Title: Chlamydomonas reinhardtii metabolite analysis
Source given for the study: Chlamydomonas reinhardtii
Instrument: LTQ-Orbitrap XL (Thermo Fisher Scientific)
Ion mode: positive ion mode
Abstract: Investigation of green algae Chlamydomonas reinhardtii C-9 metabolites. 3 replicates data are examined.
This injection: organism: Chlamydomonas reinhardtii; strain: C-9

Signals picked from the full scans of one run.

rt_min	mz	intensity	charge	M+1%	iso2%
11.98	152.0690	6.6e4	-	-	-
11.98	152.0662	6.4e4	-	-	-
11.98	152.0450	6.1e4	-	-	-
11.98	152.0654	3.9e4	-	-	-
11.98	152.0461	3.9e4	-	-	-
11.98	343.1975	3.8e4	-	-	-
11.98	152.0386	3.3e4	-	-	-
11.98	152.0759	3.1e4	-	-	-
12.02	515.3186	6.7e4	-	-	-
12.02	810.4524	6.3e4	2	78	-
12.02	810.3866	5.7e4	1	52	-
12.02	241.2036	4.4e4	-	-	-
12.02	544.2977	3.8e4	-	-	-
12.07	280.1291	2.0e5	1	12	-
12.07	745.3984	4.6e4	2	70	-
12.07	541.9485	3.4e4	-	-	-
12.17	195.0876	1.6e5	-	-	-
12.17	476.2713	1.6e5	1	12	-
12.17	251.1059	9.1e4	-	-	-
12.17	272.1604	8.4e4	-	-	-
12.17	279.1009	7.6e4	-	-	-
12.17	293.2335	7.5e4	-	-	-
12.17	1051.5310	7.1e4	1	44	-
12.17	229.1183	6.0e4	-	-	-
12.17	157.0971	4.8e4	-	-	-
12.17	348.1263	3.9e4	-	-	-
12.17	1218.8077	3.9e4	-	-	-
12.17	1598.1577	3.5e4	1	52	-
12.23	1136.5837	3.1e4	-	-	-
12.28	403.2549	1.2e5	1	19	-
12.28	586.9692	9.7e4	-	-	-
12.28	319.1399	9.1e4	-	-	-
12.28	206.1023	4.6e4	-	-	-
12.34	215.0315	1.7e5	-	-	-
12.34	1146.7540	7.9e4	1	85	30
12.39	290.1710	1.1e5	-	-	-
12.39	235.1750	6.9e4	-	-	-
12.39	318.1659	6.6e4	-	-	-
12.39	1163.5373	4.6e4	2	127	-
12.39	376.0266	3.3e4	-	-	-
12.39	431.2498	3.2e4	-	-	-
12.39	435.1670	3.0e4	-	-	-
12.44	586.6349	1.0e5	-	-	-
12.44	517.2325	9.2e4	1	19	-
12.44	844.2611	7.1e4	1	55	-
12.44	265.0852	6.3e4	-	-	-
12.44	1253.5311	4.2e4	1	70	-
12.44	387.2236	3.9e4	-	-	-
12.44	398.1655	3.2e4	-	-	-
12.44	307.0325	3.1e4	-	-	-
12.44	420.1479	3.0e4	-	-	-
12.49	258.1812	8.4e4	-	-	-
12.49	235.1856	7.5e4	1	19	-
12.49	375.2237	5.2e4	-	-	-
12.49	311.1237	4.2e4	-	-	-
12.49	376.0472	4.1e4	-	-	-
12.49	1231.8205	3.4e4	-	-	-
12.55	233.1132	2.0e5	-	-	-
12.55	331.1974	5.5e4	-	-	-
12.55	836.2705	3.8e4	-	-	-
12.55	220.5574	3.6e4	-	-	-
12.60	1216.7597	1.6e5	1	79	31
12.60	231.1340	1.0e5	-	-	-
12.60	922.4518	7.2e4	1	42	-
12.60	810.8851	4.1e4	-	-	-
12.65	258.1084	4.5e4	-	-	-
12.65	403.6517	3.5e4	2	30	-
12.71	192.0554	8.9e4	-	-	-
12.71	249.0325	8.1e4	-	-	-
12.71	317.1818	5.1e4	-	-	-
12.71	216.0979	4.9e4	-	-	-
12.71	241.0437	4.4e4	-	-	-
12.71	203.0526	3.6e4	-	-	-
12.71	362.1921	3.4e4	-	-	-
12.71	265.0230	3.4e4	-	-	-
12.76	290.0754	6.8e4	-	-	-
12.76	1186.5629	6.5e4	1	60	-
12.76	179.5141	5.7e4	-	-	-
12.76	593.7848	5.0e4	2	70	-
12.76	282.0870	4.4e4	-	-	-
12.76	308.0910	4.3e4	-	-	-
12.76	163.0601	4.0e4	-	-	-
12.76	279.0475	3.5e4	-	-	-
12.81	859.9049	1.7e5	-	-	-
12.81	336.1222	8.5e4	-	-	-
12.81	189.1234	4.1e4	-	-	-
12.87	368.0366	9.8e4	-	-	-
12.87	160.0968	8.4e4	-	-	-
12.87	175.1441	6.7e4	-	-	-
12.87	236.1777	6.3e4	-	-	-
12.87	152.0567	5.1e4	-	-	-
12.87	235.1689	4.4e4	-	-	-
12.87	361.2082	3.6e4	-	-	-
12.87	923.5397	3.2e4	3	188	-
12.87	814.9879	3.1e4	-	-	-
12.91	1384.8061	8.8e4	2	179	-
12.91	838.2867	6.4e4	-	-	-
12.91	475.6471	5.9e4	2	42	-
12.91	235.1873	5.6e4	-	-	-
12.91	908.3920	3.9e4	2	93	-
12.91	559.3086	3.1e4	-	-	-
12.91	466.6929	3.1e4	-	-	-
12.97	311.1237	1.0e5	-	-	-
12.97	1182.6732	4.4e4	-	-	-
12.97	310.1397	3.3e4	-	-	-
12.97	428.0367	3.1e4	-	-	-
13.01	860.4060	7.3e4	-	-	-
13.01	659.3179	4.2e4	1	27	-
13.01	533.1612	4.0e4	2	64	-
13.01	382.1608	3.0e4	-	-	-
13.07	278.1168	1.1e5	-	-	-
13.07	266.0399	7.9e4	-	-	-
13.07	314.1822	6.5e4	-	-	-
13.12	231.0976	1.1e5	-	-	-
13.12	161.0921	6.8e4	-	-	-
13.12	194.1175	5.7e4	-	-	-
13.12	177.9576	3.8e4	-	-	-
13.12	291.9068	3.7e4	-	-	-
13.17	237.0903	1.2e5	-	-	-
13.17	248.0317	7.5e4	-	-	-
13.17	216.1706	5.9e4	-	-	-
13.17	175.1311	4.7e4	-	-	-
13.17	320.1815	4.5e4	-	-	-
13.21	859.4034	1.8e5	-	-	-
13.21	165.0882	1.5e5	-	-	-
13.21	843.4541	1.2e5	1	68	-
13.21	272.1339	4.4e4	-	-	-
13.21	839.2899	3.9e4	-	-	-
13.26	1127.6902	1.0e5	-	-	-
13.26	263.1060	4.7e4	-	-	-
13.26	1204.6549	3.9e4	-	-	-
13.26	1113.5449	3.7e4	-	-	-
13.31	272.1240	1.9e5	-	-	-
13.31	217.1295	1.8e5	-	-	-
13.31	407.1425	1.2e5	-	-	-
13.31	523.1301	8.6e4	-	-	-
13.31	425.1436	7.8e4	-	-	-
13.31	162.1126	7.0e4	-	-	-
13.31	337.1481	4.4e4	-	-	-
13.31	643.0884	4.1e4	-	-	-
13.31	882.1685	4.1e4	-	-	-
13.31	389.2029	3.9e4	-	-	-
13.34	164.1094	1.7e5	-	-	-
13.34	164.0735	1.6e5	-	-	-
13.34	164.0748	1.5e5	-	-	-
13.34	164.1137	1.2e5	-	-	-
13.34	186.0736	8.1e4	-	-	-
13.34	276.1553	7.6e4	-	-	-
13.34	1081.2202	6.5e4	-	-	-
13.34	874.4440	6.3e4	1	70	-
13.34	163.8480	5.7e4	-	-	-
13.34	1080.2170	4.6e4	-	-	-
13.34	322.1065	3.8e4	-	-	-
13.34	578.3108	3.8e4	-	-	-
13.34	891.4405	3.6e4	-	-	-
13.34	1893.0589	3.2e4	-	-	-
13.34	164.3162	3.0e4	-	-	-
13.38	255.1073	1.9e5	-	-	-
13.38	425.1530	1.6e5	-	-	-
13.38	182.9851	1.6e5	-	-	-
13.38	607.0706	1.3e5	-	-	-
13.38	284.1604	1.1e5	-	-	-
13.38	1109.6624	9.4e4	1	72	-
13.38	784.1913	8.8e4	-	-	-
13.38	868.1326	8.6e4	-	-	-
13.38	264.0164	8.3e4	-	-	-
13.38	497.1742	7.5e4	-	-	-
13.38	513.2012	7.5e4	-	-	-
13.38	621.1067	7.2e4	-	-	-
13.38	397.0481	7.0e4	-	-	-
13.38	940.9453	5.8e4	-	-	-
13.38	198.7814	5.3e4	-	-	-
13.38	327.1760	5.2e4	-	-	-
13.38	163.8784	4.9e4	-	-	-
13.38	413.9644	4.8e4	-	-	-
13.38	193.9300	4.8e4	-	-	-
13.38	671.2036	4.7e4	-	-	-
13.38	591.2099	4.7e4	-	-	-
13.38	860.9064	4.3e4	-	-	-
13.38	595.1512	4.1e4	-	-	-
13.38	558.5849	4.0e4	3	81	-
13.38	989.9344	3.9e4	2	126	-
13.38	163.6048	3.7e4	-	-	-
13.38	299.1828	3.7e4	-	-	-
13.38	507.0984	3.7e4	-	-	-
13.38	173.0783	3.6e4	-	-	-
13.38	293.0634	3.2e4	-	-	-
13.38	361.2345	3.1e4	-	-	-
13.38	1113.8787	3.0e4	-	-	-
13.42	233.1131	1.8e5	-	-	-
13.42	164.0619	1.5e5	-	-	-
13.42	164.1040	1.5e5	-	-	-
13.42	165.0916	1.4e5	-	-	-
13.42	531.0756	1.3e5	-	-	-
13.42	257.1623	1.2e5	-	-	-
13.42	164.0628	1.2e5	-	-	-
13.42	164.0721	1.1e5	-	-	-
13.42	164.1236	1.0e5	-	-	-
13.42	164.0686	9.8e4	-	-	-
13.42	311.1324	8.9e4	-	-	-
13.42	164.0606	8.7e4	-	-	-
13.42	629.0528	7.8e4	-	-	-
13.42	164.1275	7.5e4	-	-	-
13.42	235.1759	7.2e4	-	-	-
13.42	315.9878	6.7e4	-	-	-
13.42	164.1421	6.5e4	-	-	-
13.42	164.0537	6.2e4	-	-	-
13.42	842.1763	6.1e4	-	-	-
13.42	354.0118	5.9e4	-	-	-
13.42	535.2707	5.9e4	-	-	-
13.42	164.3050	5.9e4	-	-	-
13.42	933.4406	5.7e4	-	-	-
13.42	164.0304	5.6e4	-	-	-
13.42	164.1522	5.1e4	-	-	-
13.42	164.1359	5.1e4	-	-	-
13.42	353.0843	4.7e4	-	-	-
13.42	164.0115	4.2e4	-	-	-
13.42	164.1384	4.1e4	-	-	-
13.42	895.9157	4.0e4	-	-	-
13.42	164.0354	4.0e4	-	-	-
13.42	878.3767	3.9e4	2	61	-
13.42	158.9622	3.6e4	-	-	-
13.42	454.0484	3.5e4	-	-	-
13.42	1868.3949	3.4e4	-	-	-
13.42	344.0138	3.2e4	-	-	-
13.46	291.0215	4.9e4	-	-	-
13.46	810.3818	4.8e4	-	-	-
13.46	265.0230	4.4e4	-	-	-
13.46	303.1661	4.1e4	-	-	-
13.46	982.9164	3.8e4	2	67	-
13.50	232.1291	1.8e5	-	-	-
13.50	264.1011	7.0e4	-	-	-
13.50	541.6152	6.9e4	-	-	-
13.50	332.9668	6.8e4	-	-	-
13.50	1123.6236	4.2e4	-	-	-
13.50	347.1923	3.5e4	-	-	-
13.50	282.0870	3.2e4	-	-	-
13.50	163.0602	3.0e4	-	-	-
13.54	159.0252	1.6e5	-	-	-
13.54	151.0390	1.3e5	-	-	-
13.54	443.9861	8.1e4	-	-	-
13.54	383.1158	7.7e4	-	-	-
13.54	192.0553	6.9e4	-	-	-
13.54	290.0757	6.6e4	-	-	-
13.54	187.5002	5.7e4	-	-	-
13.54	312.1300	5.6e4	-	-	-
13.54	208.0303	5.0e4	-	-	-
13.54	279.0474	4.0e4	-	-	-
13.54	570.0365	3.7e4	-	-	-
13.59	200.0441	1.5e5	-	-	-
13.59	367.9912	1.3e5	-	-	-
13.59	203.0525	1.2e5	-	-	-
13.59	378.0806	9.1e4	-	-	-
13.59	395.0324	6.0e4	-	-	-
13.59	153.0998	3.1e4	-	-	-
13.59	179.5141	2.9e4	-	-	-
13.65	365.2910	1.7e5	-	-	-
13.65	225.0345	9.4e4	-	-	-
13.65	1409.1152	8.6e4	-	-	-
13.65	362.0859	7.9e4	-	-	-
13.65	173.0556	4.2e4	-	-	-
13.65	442.9701	3.8e4	-	-	-
13.65	585.9199	3.4e4	-	-	-
13.69	214.9692	1.4e5	-	-	-
13.69	173.0209	9.5e4	-	-	-
13.69	312.9460	8.2e4	-	-	-
13.69	1409.7840	7.6e4	-	-	-
13.69	1123.7179	5.1e4	1	63	-
13.69	1051.8437	4.3e4	-	-	-
13.69	1231.8054	4.3e4	-	-	-
13.69	895.4138	3.9e4	-	-	-
13.69	1051.5938	3.9e4	-	-	-
13.69	465.9681	3.7e4	-	-	-
13.69	919.8846	3.6e4	-	-	-
13.69	435.1179	3.5e4	-	-	-
13.69	871.3974	3.4e4	-	-	-
13.69	674.3357	3.3e4	-	-	-
13.69	234.9565	3.1e4	-	-	-
13.73	283.0416	1.0e5	-	-	-
13.73	1409.4503	7.8e4	1	34	-
13.73	1402.7912	5.5e4	-	-	-
13.73	227.0315	4.8e4	-	-	-
13.73	1401.4542	3.6e4	3	184	-
13.73	376.4700	3.1e4	3	43	-
13.77	1402.4571	6.6e4	-	-	-
13.77	245.1131	5.0e4	-	-	-
13.77	284.1215	3.6e4	-	-	-
13.77	372.0987	3.0e4	-	-	-
13.81	457.1117	7.0e4	-	-	-
13.81	310.1396	6.6e4	-	-	-
13.81	162.0761	6.4e4	-	-	-
13.81	381.1741	5.2e4	-	-	-
13.81	1410.1189	5.0e4	-	-	-
13.81	235.1746	5.0e4	-	-	-
13.81	334.9279	4.6e4	-	-	-
13.87	881.3851	1.0e5	2	99	-
13.87	1125.5430	1.0e5	2	135	-
13.87	843.4541	9.9e4	1	46	-
13.87	435.0568	9.8e4	-	-	-
13.87	269.1131	6.2e4	-	-	-
13.87	829.3922	6.0e4	2	72	-
13.87	151.0352	4.9e4	-	-	-
13.87	866.8920	4.9e4	-	-	-
13.87	457.0388	4.5e4	-	-	-
13.87	202.0062	4.2e4	-	-	-
13.87	1191.6656	4.1e4	1	82	-
13.87	637.3854	3.8e4	-	-	-
13.87	253.9776	3.7e4	-	-	-
13.87	479.2223	3.6e4	-	-	-
13.87	1416.7785	3.4e4	-	-	-
13.87	533.0338	3.1e4	-	-	-
13.87	1431.4708	3.0e4	-	-	-
13.87	223.9631	3.0e4	-	-	-
13.92	258.1232	1.7e5	-	-	-
13.92	369.1607	8.9e4	-	-	-
13.92	524.1046	6.6e4	-	-	-
13.92	870.3945	6.5e4	2	83	-
13.92	919.3834	3.7e4	-	-	-
13.92	555.0157	3.5e4	-	-	-
13.92	930.3741	3.2e4	-	-	-
13.96	259.1285	8.9e4	-	-	-
13.96	414.0907	8.0e4	-	-	-
13.96	171.0628	6.7e4	-	-	-
13.96	780.3864	5.8e4	-	-	-
13.96	237.1869	5.2e4	-	-	-
13.96	1717.7995	4.5e4	1	82	-
13.96	1123.7393	3.8e4	-	-	-
13.96	1408.7810	3.6e4	-	-	-
14.00	493.2524	7.6e4	-	-	-
14.00	258.1186	7.5e4	-	-	-
14.00	258.1430	6.1e4	-	-	-
14.00	697.2357	3.2e4	-	-	-
14.04	425.1764	7.6e4	-	-	-
14.04	258.1450	6.0e4	-	-	-
14.04	447.1584	5.8e4	-	-	-
14.04	328.1477	5.5e4	-	-	-
14.04	352.2440	3.7e4	-	-	-
14.04	938.9774	3.0e4	2	107	-
14.08	864.3897	6.9e4	1	38	-
14.08	574.0437	5.6e4	-	-	-
14.08	927.9857	4.5e4	-	-	-
14.08	236.1640	3.8e4	-	-	-
14.08	236.1273	3.8e4	-	-	-
14.13	498.0487	1.0e5	-	-	-
14.13	237.1465	8.6e4	-	-	-
14.13	613.2319	7.4e4	-	-	-
14.13	394.1059	7.2e4	-	-	-
14.13	963.5571	5.5e4	-	-	-
14.13	687.3400	4.8e4	-	-	-
14.13	711.2092	4.5e4	-	-	-
14.13	618.0073	3.8e4	-	-	-
14.13	534.9353	3.7e4	-	-	-
14.13	733.1907	3.6e4	-	-	-
14.13	786.3739	3.5e4	-	-	-
14.13	158.0650	3.1e4	-	-	-
14.17	236.1429	1.9e5	-	-	-
14.17	476.0669	1.3e5	-	-	-
14.17	446.0773	9.9e4	-	-	-
14.17	325.0430	5.8e4	-	-	-
14.17	296.1239	5.3e4	-	-	-
14.17	236.1338	5.1e4	-	-	-
14.17	468.0592	5.0e4	-	-	-
14.17	236.1663	4.9e4	-	-	-
14.17	462.0933	4.8e4	-	-	-
14.17	520.0307	3.9e4	-	-	-
14.17	1123.6314	3.6e4	-	-	-
14.21	294.2022	9.9e4	-	-	-
14.21	258.1234	8.2e4	-	-	-
14.21	235.1865	5.5e4	-	-	-
14.21	236.1399	5.0e4	-	-	-
14.21	235.1745	4.7e4	-	-	-
14.21	596.0258	4.5e4	-	-	-
14.21	810.9532	4.0e4	-	-	-
14.21	810.8841	4.0e4	2	53	-
14.21	186.9562	3.4e4	-	-	-
14.21	810.8718	3.4e4	-	-	-
14.25	374.2033	9.5e4	1	20	-
14.25	729.2395	5.1e4	-	-	-
14.25	352.8761	5.1e4	-	-	-
14.25	1123.6160	4.0e4	-	-	-
14.25	368.8921	3.7e4	-	-	-
14.25	177.9576	3.6e4	-	-	-
14.25	1132.7382	3.0e4	-	-	-
14.25	1147.7575	3.0e4	-	-	-
14.29	183.9746	6.4e4	-	-	-
14.29	882.3879	4.2e4	-	-	-
14.29	892.3765	4.2e4	2	99	-
14.29	404.8476	3.7e4	-	-	-
14.29	480.8424	3.1e4	-	-	-
14.33	164.9300	1.9e5	-	-	-
14.33	210.9355	1.3e5	-	-	-
14.33	232.9174	1.2e5	-	-	-
14.33	352.0548	1.0e5	-	-	-
14.33	192.0689	9.8e4	-	-	-
14.33	450.0318	9.0e4	-	-	-
14.33	300.9047	8.1e4	-	-	-
14.33	382.8656	6.9e4	-	-	-
14.33	284.8887	6.7e4	-	-	-
14.33	360.8837	5.6e4	-	-	-
14.33	278.9228	5.5e4	-	-	-
